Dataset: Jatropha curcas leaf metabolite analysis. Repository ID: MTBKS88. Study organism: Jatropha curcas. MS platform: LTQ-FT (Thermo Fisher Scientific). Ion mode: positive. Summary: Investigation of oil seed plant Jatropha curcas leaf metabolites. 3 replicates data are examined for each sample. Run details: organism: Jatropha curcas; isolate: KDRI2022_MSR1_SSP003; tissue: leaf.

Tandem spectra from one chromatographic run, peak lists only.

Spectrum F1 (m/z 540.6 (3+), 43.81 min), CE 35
Mass | Height
--- | ---
736.4 | 1000
509.6 | 497
327.2 | 424
523.4 | 391
472.8 | 332
453.1 | 315
404.8 | 239
411.1 | 224
497.8 | 222
872.4 | 202
213.9 | 198
504.5 | 194
525.8 | 191
513.4 | 186
522.3 | 185
735.3 | 183
680.0 | 182
466.4 | 177

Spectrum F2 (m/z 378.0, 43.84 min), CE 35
Mass | Height
--- | ---
310.0 | 1000

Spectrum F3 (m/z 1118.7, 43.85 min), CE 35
Mass | Height
--- | ---
1091.1 | 1000
1049.8 | 646
1020.2 | 571
766.8 | 531
1072.3 | 418
865.5 | 297
479.2 | 296
873.4 | 286
617.6 | 214
534.4 | 205
713.5 | 193
896.6 | 164

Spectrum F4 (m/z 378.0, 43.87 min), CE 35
Mass | Height
--- | ---
310.0 | 1000

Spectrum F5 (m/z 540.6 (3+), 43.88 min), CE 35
Mass | Height
--- | ---
736.4 | 1000
483.0 | 281
491.2 | 238
327.2 | 220
522.5 | 215
453.6 | 215
523.4 | 189
404.9 | 188
680.0 | 156
524.4 | 121
495.1 | 117
1221.5 | 94
456.0 | 94
583.4 | 93
574.8 | 87
221.1 | 81
489.1 | 72
1038.1 | 72

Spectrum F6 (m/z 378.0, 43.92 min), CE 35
Mass | Height
--- | ---
310.0 | 1000

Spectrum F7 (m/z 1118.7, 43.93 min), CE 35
Mass | Height
--- | ---
1086.9 | 1000
1096.1 | 531
811.9 | 483
765.5 | 239
616.2 | 234
824.3 | 126
600.3 | 113
480.3 | 111
1032.4 | 103
1019.4 | 97
862.4 | 82

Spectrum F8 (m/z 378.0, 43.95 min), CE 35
Mass | Height
--- | ---
310.0 | 1000

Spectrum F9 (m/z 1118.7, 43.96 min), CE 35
Mass | Height
--- | ---
1086.5 | 1000
667.6 | 708
754.4 | 691
995.1 | 389
616.3 | 325
1119.0 | 304
622.3 | 266
654.5 | 209
1057.8 | 208
776.3 | 169
727.0 | 134
1009.1 | 120
791.2 | 116
804.3 | 87
792.8 | 86
1056.4 | 82

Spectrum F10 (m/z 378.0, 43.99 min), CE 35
Mass | Height
--- | ---
310.0 | 1000

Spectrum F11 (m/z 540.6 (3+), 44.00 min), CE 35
Mass | Height
--- | ---
736.3 | 1000
523.3 | 224
472.5 | 207
679.8 | 195
327.2 | 177
509.7 | 132
491.4 | 112
525.7 | 110
527.4 | 94
482.0 | 90
522.1 | 74
497.2 | 72
511.9 | 71
461.3 | 67
437.2 | 67
533.4 | 66
509.0 | 65
333.4 | 64

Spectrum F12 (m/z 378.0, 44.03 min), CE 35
Mass | Height
--- | ---
310.0 | 1000

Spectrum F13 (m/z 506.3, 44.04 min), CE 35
Mass | Height
--- | ---
471.3 | 1000
327.2 | 546
488.6 | 446
309.3 | 120
217.2 | 112
470.6 | 104
463.8 | 77
489.4 | 75
235.1 | 72
437.6 | 58
425.8 | 35
179.4 | 35
326.1 | 34
344.2 | 34
341.1 | 34
454.4 | 33
256.3 | 30
475.9 | 25

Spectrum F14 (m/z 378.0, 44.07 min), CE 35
Mass | Height
--- | ---
309.9 | 1000

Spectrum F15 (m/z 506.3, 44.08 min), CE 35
Mass | Height
--- | ---
471.2 | 1000
327.1 | 500
488.8 | 347
488.2 | 157
309.3 | 133
235.4 | 93
217.3 | 55
437.9 | 45
460.7 | 40
447.5 | 37
471.9 | 33
475.7 | 32
388.4 | 32
194.8 | 28
500.0 | 28
473.4 | 25
396.5 | 25
423.5 | 24

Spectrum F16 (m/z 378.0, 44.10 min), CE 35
Mass | Height
--- | ---
310.0 | 1000

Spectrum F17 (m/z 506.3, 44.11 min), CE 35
Mass | Height
--- | ---
471.2 | 1000
327.1 | 499
489.1 | 306
488.4 | 282
309.3 | 143
341.0 | 127
438.0 | 91
235.2 | 63
498.0 | 54
255.1 | 46
448.1 | 45
438.8 | 44
478.2 | 42
371.1 | 42
380.9 | 39
240.4 | 38
421.0 | 34
475.7 | 31

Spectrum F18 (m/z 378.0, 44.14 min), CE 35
Mass | Height
--- | ---
310.0 | 1000

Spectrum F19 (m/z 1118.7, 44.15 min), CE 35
Mass | Height
--- | ---
1103.1 | 1000
1100.5 | 804
823.2 | 693
785.6 | 520
845.4 | 450
790.4 | 332
467.4 | 321
1072.9 | 286
786.5 | 251
752.6 | 243
805.0 | 226
1078.3 | 209
811.3 | 192
808.3 | 165

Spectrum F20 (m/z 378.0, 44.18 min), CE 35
Mass | Height
--- | ---
310.0 | 1000

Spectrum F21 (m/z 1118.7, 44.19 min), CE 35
Mass | Height
--- | ---
832.5 | 1000
1044.5 | 928
785.6 | 472
864.7 | 411
843.8 | 364
487.2 | 271
682.3 | 267
786.6 | 264
1072.4 | 227
989.6 | 217
962.7 | 205
667.5 | 200
1027.5 | 182
998.6 | 164
1000.4 | 146
541.4 | 141
819.2 | 135
503.3 | 120

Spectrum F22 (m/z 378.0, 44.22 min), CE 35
Mass | Height
--- | ---
310.0 | 1000

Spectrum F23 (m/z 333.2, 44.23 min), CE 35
Mass | Height
--- | ---
263.1 | 1000
287.2 | 138
207.0 | 126
315.2 | 90
240.2 | 67
241.3 | 50
264.2 | 46
205.1 | 36
275.3 | 30
245.2 | 21

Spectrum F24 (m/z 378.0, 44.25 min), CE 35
Mass | Height
--- | ---
310.0 | 1000

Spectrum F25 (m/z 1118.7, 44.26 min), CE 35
Mass | Height
--- | ---
876.7 | 1000
1102.6 | 887
786.6 | 721
786.0 | 690
776.1 | 604
920.5 | 568
365.0 | 460
962.9 | 395
728.7 | 394
1037.0 | 376
632.2 | 304
890.4 | 281
697.8 | 240
732.2 | 234
859.3 | 229
1090.3 | 216
1075.1 | 214
981.9 | 211

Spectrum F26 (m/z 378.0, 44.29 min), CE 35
Mass | Height
--- | ---
310.0 | 1000

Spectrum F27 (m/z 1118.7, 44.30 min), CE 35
Mass | Height
--- | ---
1090.9 | 1000
790.1 | 556
1050.5 | 516
749.4 | 448
1102.8 | 425
880.5 | 367
1058.6 | 296
955.5 | 292
1060.9 | 262
1059.5 | 255
938.8 | 249
1004.2 | 216
786.6 | 191
856.4 | 177
648.5 | 127
996.2 | 125
945.8 | 120
941.5 | 111

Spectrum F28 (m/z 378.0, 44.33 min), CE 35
Mass | Height
--- | ---
310.0 | 1000

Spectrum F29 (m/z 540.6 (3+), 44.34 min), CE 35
Mass | Height
--- | ---
736.3 | 1000
327.3 | 139
523.2 | 126
525.7 | 123
472.3 | 92
449.5 | 88
424.8 | 88
680.1 | 83
483.0 | 70
527.2 | 63
524.7 | 63
727.7 | 57
573.7 | 54
1065.6 | 53
496.6 | 52
411.3 | 51
399.3 | 49
491.4 | 45

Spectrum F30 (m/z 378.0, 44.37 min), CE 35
Mass | Height
--- | ---
310.0 | 1000

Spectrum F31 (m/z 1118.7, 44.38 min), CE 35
Mass | Height
--- | ---
694.3 | 1000
927.9 | 980
1006.2 | 769
949.8 | 739
1007.1 | 580
984.0 | 558
667.5 | 546
829.6 | 444
1091.5 | 410
1100.1 | 380
632.6 | 298
1042.6 | 296
772.0 | 251
1086.8 | 209
862.6 | 193
1087.4 | 172
1102.0 | 163

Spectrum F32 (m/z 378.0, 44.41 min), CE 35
Mass | Height
--- | ---
310.0 | 1000

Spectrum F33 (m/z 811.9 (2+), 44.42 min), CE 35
Mass | Height
--- | ---
737.0 | 1000
680.3 | 373
788.6 | 195
681.0 | 194
1165.6 | 140
723.1 | 135
666.3 | 96
737.9 | 81
802.2 | 79
793.7 | 73
1166.6 | 71
1164.6 | 58
667.0 | 56
1222.6 | 56
1066.5 | 49
1223.6 | 35
794.5 | 34
728.6 | 31

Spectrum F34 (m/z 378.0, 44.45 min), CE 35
Mass | Height
--- | ---
310.0 | 1000

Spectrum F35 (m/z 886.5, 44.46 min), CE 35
Mass | Height
--- | ---
856.6 | 1000
858.6 | 896
868.5 | 737
857.7 | 321
859.6 | 252
869.5 | 197
840.6 | 117
828.6 | 81
745.5 | 63
801.5 | 46
842.6 | 38
841.7 | 32
838.5 | 31
773.5 | 29
829.7 | 27
771.6 | 24
772.7 | 23

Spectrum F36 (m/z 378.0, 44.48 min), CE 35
Mass | Height
--- | ---
310.0 | 1000

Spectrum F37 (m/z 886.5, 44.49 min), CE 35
Mass | Height
--- | ---
856.6 | 1000
858.6 | 856
868.5 | 745
857.7 | 281
859.6 | 227
869.5 | 166
840.6 | 127
828.6 | 79
745.5 | 66
801.5 | 45
842.6 | 37
773.5 | 30
772.7 | 29
841.6 | 28
838.6 | 26
829.6 | 25
771.6 | 21

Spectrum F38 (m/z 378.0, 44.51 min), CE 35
Mass | Height
--- | ---
310.0 | 1000

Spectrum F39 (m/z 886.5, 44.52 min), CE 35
Mass | Height
--- | ---
856.6 | 1000
858.6 | 929
868.5 | 768
857.6 | 268
859.7 | 228
869.5 | 188
840.5 | 122
828.6 | 81
745.5 | 53
801.4 | 50
773.4 | 43
842.6 | 32
841.5 | 28
772.5 | 27
838.5 | 26
829.6 | 25

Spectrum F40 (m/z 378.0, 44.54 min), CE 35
Mass | Height
--- | ---
309.9 | 1000

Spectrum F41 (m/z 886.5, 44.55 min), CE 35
Mass | Height
--- | ---
856.6 | 1000
858.6 | 907
868.5 | 802
857.6 | 261
859.6 | 220
869.6 | 210
840.6 | 125
828.5 | 82
745.4 | 57
801.4 | 45
773.5 | 41
842.6 | 35
841.5 | 32
829.6 | 27
772.6 | 23
771.6 | 21

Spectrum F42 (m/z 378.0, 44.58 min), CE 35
Mass | Height
--- | ---
310.0 | 1000

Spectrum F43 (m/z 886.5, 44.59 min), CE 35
Mass | Height
--- | ---
856.5 | 1000
858.6 | 857
868.5 | 790
857.7 | 319
859.6 | 244
869.5 | 211
840.6 | 87
828.6 | 84
745.4 | 61
801.4 | 50
773.4 | 39
841.6 | 35
842.6 | 32
829.5 | 30
839.9 | 26
772.6 | 25
838.5 | 25

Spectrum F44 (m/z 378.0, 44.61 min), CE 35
Mass | Height
--- | ---
310.0 | 1000

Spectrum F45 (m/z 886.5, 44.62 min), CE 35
Mass | Height
--- | ---
856.5 | 1000
858.6 | 863
868.5 | 768
857.6 | 316
859.6 | 241
869.5 | 171
840.6 | 114
828.6 | 82
745.4 | 60
773.4 | 53
842.5 | 45
801.6 | 43
841.5 | 37
838.6 | 32
829.5 | 30
771.5 | 21

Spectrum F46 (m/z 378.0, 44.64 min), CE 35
Mass | Height
--- | ---
309.9 | 1000

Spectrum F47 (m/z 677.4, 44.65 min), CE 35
Mass | Height
--- | ---
515.4 | 1000
516.3 | 87
365.1 | 57
421.2 | 28
347.2 | 22

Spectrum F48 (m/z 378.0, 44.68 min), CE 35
Mass | Height
--- | ---
310.0 | 1000

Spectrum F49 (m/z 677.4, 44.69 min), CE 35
Mass | Height
--- | ---
515.4 | 1000
516.4 | 103
365.2 | 61
421.2 | 31

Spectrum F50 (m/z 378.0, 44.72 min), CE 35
Mass | Height
--- | ---
310.0 | 1000

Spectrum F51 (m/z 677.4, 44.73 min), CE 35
Mass | Height
--- | ---
515.3 | 1000
516.4 | 85
365.1 | 57
421.2 | 29
347.2 | 20

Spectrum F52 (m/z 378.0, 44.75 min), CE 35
Mass | Height
--- | ---
310.0 | 1000

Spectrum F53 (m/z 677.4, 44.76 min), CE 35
Mass | Height
--- | ---
515.4 | 1000
516.4 | 102
365.2 | 57
421.3 | 27
347.2 | 22

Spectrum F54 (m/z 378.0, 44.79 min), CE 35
Mass | Height
--- | ---
310.0 | 1000

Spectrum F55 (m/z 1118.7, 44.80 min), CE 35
Mass | Height
--- | ---
1100.6 | 1000
918.7 | 684
1033.0 | 648
727.1 | 635
1077.6 | 626
1049.9 | 575
876.8 | 557
794.6 | 501
793.1 | 471
1006.7 | 417
945.6 | 365
1094.7 | 357
959.2 | 349
613.0 | 320
1001.9 | 290
1102.8 | 290
971.6 | 241
741.8 | 233

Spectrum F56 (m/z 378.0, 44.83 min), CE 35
Mass | Height
--- | ---
310.0 | 1000

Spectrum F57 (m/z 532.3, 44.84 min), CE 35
Mass | Height
--- | ---
497.4 | 1000
353.3 | 485
515.2 | 355
514.3 | 154
479.5 | 154
504.3 | 149
335.3 | 126
367.3 | 117
490.7 | 105
243.1 | 94
465.0 | 94
401.2 | 89
510.8 | 89
473.3 | 86
315.4 | 79
261.3 | 67
461.4 | 63
369.1 | 60

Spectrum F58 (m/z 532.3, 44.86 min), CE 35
Mass | Height
--- | ---
497.3 | 1000
353.3 | 604
261.3 | 200
479.3 | 78
514.4 | 77
335.2 | 76
504.3 | 75
335.9 | 75
243.2 | 60
419.2 | 57
513.7 | 47
515.4 | 46
412.5 | 44
426.5 | 43
404.6 | 41
461.6 | 40
505.4 | 40
452.6 | 38

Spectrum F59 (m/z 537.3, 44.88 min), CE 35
Mass | Height
--- | ---
203.1 | 1000
375.3 | 834
259.2 | 729
185.1 | 260
519.4 | 141
279.2 | 88
429.1 | 83
357.2 | 45
445.6 | 38
481.3 | 38
376.0 | 32
301.3 | 24
441.3 | 23
335.4 | 22
345.7 | 20

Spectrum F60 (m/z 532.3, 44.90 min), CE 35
Mass | Height
--- | ---
353.2 | 1000
349.4 | 457
335.2 | 420
497.3 | 383
426.5 | 342
487.2 | 327
449.6 | 315
320.1 | 271
488.2 | 191
472.4 | 167
477.4 | 155
401.2 | 147
431.4 | 124
251.1 | 119
350.3 | 114
459.3 | 107
306.2 | 91
515.4 | 85
